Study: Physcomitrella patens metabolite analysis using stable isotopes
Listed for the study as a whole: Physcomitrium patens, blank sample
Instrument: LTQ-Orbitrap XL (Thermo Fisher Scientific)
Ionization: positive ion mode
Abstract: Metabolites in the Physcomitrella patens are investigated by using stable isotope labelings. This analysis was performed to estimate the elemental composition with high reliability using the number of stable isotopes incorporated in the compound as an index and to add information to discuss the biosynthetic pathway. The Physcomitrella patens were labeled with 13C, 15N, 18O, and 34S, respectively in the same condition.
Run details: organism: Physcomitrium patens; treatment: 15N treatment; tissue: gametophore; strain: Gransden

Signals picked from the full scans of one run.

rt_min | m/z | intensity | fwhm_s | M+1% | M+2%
4.68 | 105.003 | 9.9e4 | 9 | 10 | 15
4.68 | 157.015 | 9.3e4 | 9 | 9 | -
4.68 | 114.988 | 8.9e4 | 9 | 7 | 9
4.68 | 123.040 | 8.8e4 | 9 | 16 | 18
4.68 | 309.975 | 8.7e4 | 9 | - | -
4.68 | 126.999 | 6.4e4 | 16 | - | -
4.68 | 423.955 | 6.3e4 | 9 | 44 | -
4.68 | 283.026 | 6.0e4 | 9 | - | -
4.68 | 268.948 | 5.6e4 | 9 | - | -
4.68 | 258.990 | 5.2e4 | 9 | 29 | 27
4.68 | 192.062 | 4.8e4 | 9 | - | -
4.68 | 240.979 | 4.8e4 | 9 | - | -
4.68 | 337.969 | 4.6e4 | 9 | - | -
4.68 | 170.047 | 4.1e4 | 9 | - | -
4.68 | 311.972 | 3.5e4 | 7 | - | -
4.68 | 418.070 | 3.3e4 | 9 | - | -
4.68 | 228.108 | 3.3e4 | 9 | - | -
4.68 | 155.030 | 3.2e4 | 9 | - | -
4.68 | 201.974 | 3.2e4 | 7 | - | -
4.68 | 310.975 | 3.2e4 | 7 | - | -
4.68 | 269.011 | 3.0e4 | 7 | - | -
4.68 | 198.042 | 2.9e4 | 9 | - | -
4.68 | 254.987 | 2.8e4 | 9 | - | -
4.68 | 382.928 | 2.8e4 | 9 | - | -
4.68 | 146.030 | 2.7e4 | 9 | - | -
4.68 | 286.959 | 2.7e4 | 9 | - | -
4.68 | 130.522 | 2.6e4 | 7 | - | -
4.71 | 125.986 | 2.0e5 | 11 | - | -
4.71 | 255.939 | 2.0e5 | 11 | 15 | 14
4.71 | 304.960 | 2.0e5 | 7 | 10 | 74
4.71 | 167.013 | 1.9e5 | 11 | 5 | -
4.71 | 194.975 | 1.8e5 | 9 | - | -
4.71 | 132.998 | 1.6e5 | 9 | 13 | 14
4.71 | 153.948 | 1.5e5 | 11 | - | -
4.71 | 272.942 | 1.2e5 | 11 | 15 | 12
4.71 | 267.929 | 1.1e5 | 7 | - | -
4.71 | 239.967 | 1.0e5 | 9 | - | -
4.71 | 308.955 | 9.1e4 | 7 | - | -
4.71 | 296.966 | 8.4e4 | 11 | 14 | 16
4.71 | 187.082 | 7.9e4 | 9 | - | -
4.71 | 218.984 | 7.1e4 | 9 | 25 | 27
4.71 | 171.992 | 6.4e4 | 11 | - | -
4.71 | 281.944 | 6.2e4 | 7 | - | -
4.71 | 170.066 | 6.1e4 | 9 | - | -
4.71 | 174.025 | 5.4e4 | 9 | - | -
4.71 | 304.089 | 4.9e4 | 11 | - | -
4.71 | 139.527 | 4.8e4 | 9 | - | -
4.71 | 122.532 | 4.8e4 | 11 | - | -
4.71 | 283.941 | 3.9e4 | 7 | - | -
4.71 | 126.937 | 3.6e4 | 9 | - | -
4.71 | 240.917 | 3.4e4 | 7 | - | -
4.71 | 102.034 | 3.1e4 | 11 | - | -
4.71 | 290.012 | 2.9e4 | 11 | - | -
4.71 | 202.038 | 2.9e4 | 9 | - | -
4.71 | 244.947 | 2.8e4 | 11 | - | -
4.71 | 202.971 | 2.8e4 | 9 | - | -
4.74 | 145.009 | 5.9e4 | 16 | 11 | 11
4.74 | 151.039 | 3.4e4 | 9 | - | -
4.74 | 184.003 | 2.6e4 | 21 | - | -
4.84 | 247.157 | 7.9e4 | 11 | - | -
4.84 | 244.166 | 4.7e4 | 11 | 9 | 47
4.88 | 279.004 | 4.2e4 | 30 | - | -
4.88 | 230.985 | 2.8e4 | 30 | - | -
4.92 | 154.119 | 9.4e4 | 21 | - | -
4.92 | 199.975 | 7.8e4 | 30 | - | -
4.92 | 172.956 | 3.6e4 | 30 | - | -
4.95 | 262.172 | 6.3e4 | 19 | 7 | -
4.95 | 158.949 | 2.6e4 | 28 | - | -
4.99 | 250.051 | 6.6e4 | 30 | - | -
5.04 | 227.035 | 4.3e4 | 28 | - | -
5.08 | 149.107 | 1.2e5 | 8 | - | -
5.08 | 214.170 | 5.2e4 | 15 | 9 | 25
5.08 | 212.176 | 3.8e4 | 15 | 13 | 11
5.08 | 213.173 | 3.8e4 | 15 | 11 | 13
5.12 | 147.113 | 8.7e4 | 12 | - | -
5.12 | 209.964 | 3.1e4 | 30 | - | -
5.16 | 148.110 | 3.4e4 | 12 | - | -
5.16 | 268.061 | 2.9e4 | 30 | - | -
5.20 | 201.993 | 6.3e4 | 9 | - | -
5.20 | 961.338 | 3.3e4 | 9 | - | -
5.24 | 158.071 | 4.4e4 | 17 | - | -
5.24 | 164.074 | 3.3e4 | 9 | - | -
5.24 | 103.052 | 3.2e4 | 10 | - | -
5.24 | 157.074 | 2.8e4 | 9 | - | -
5.28 | 139.915 | 1.7e5 | 8 | - | -
5.28 | 223.876 | 1.5e5 | 21 | - | -
5.28 | 159.068 | 1.4e5 | 21 | - | -
5.28 | 352.816 | 1.3e5 | 10 | - | -
5.28 | 203.027 | 9.9e4 | 11 | - | -
5.28 | 141.008 | 9.5e4 | 9 | - | -
5.28 | 268.855 | 8.5e4 | 11 | - | -
5.28 | 156.077 | 8.4e4 | 19 | - | -
5.28 | 112.896 | 2.9e4 | 21 | - | -
5.30 | 559.722 | 1.4e5 | 16 | - | -
5.30 | 391.799 | 1.1e5 | 19 | - | -
5.30 | 475.760 | 1.1e5 | 16 | - | -
5.30 | 307.837 | 1.0e5 | 10 | - | -
5.30 | 727.645 | 8.5e4 | 16 | - | -
5.30 | 436.778 | 8.0e4 | 8 | - | -
5.30 | 643.683 | 7.3e4 | 16 | - | -
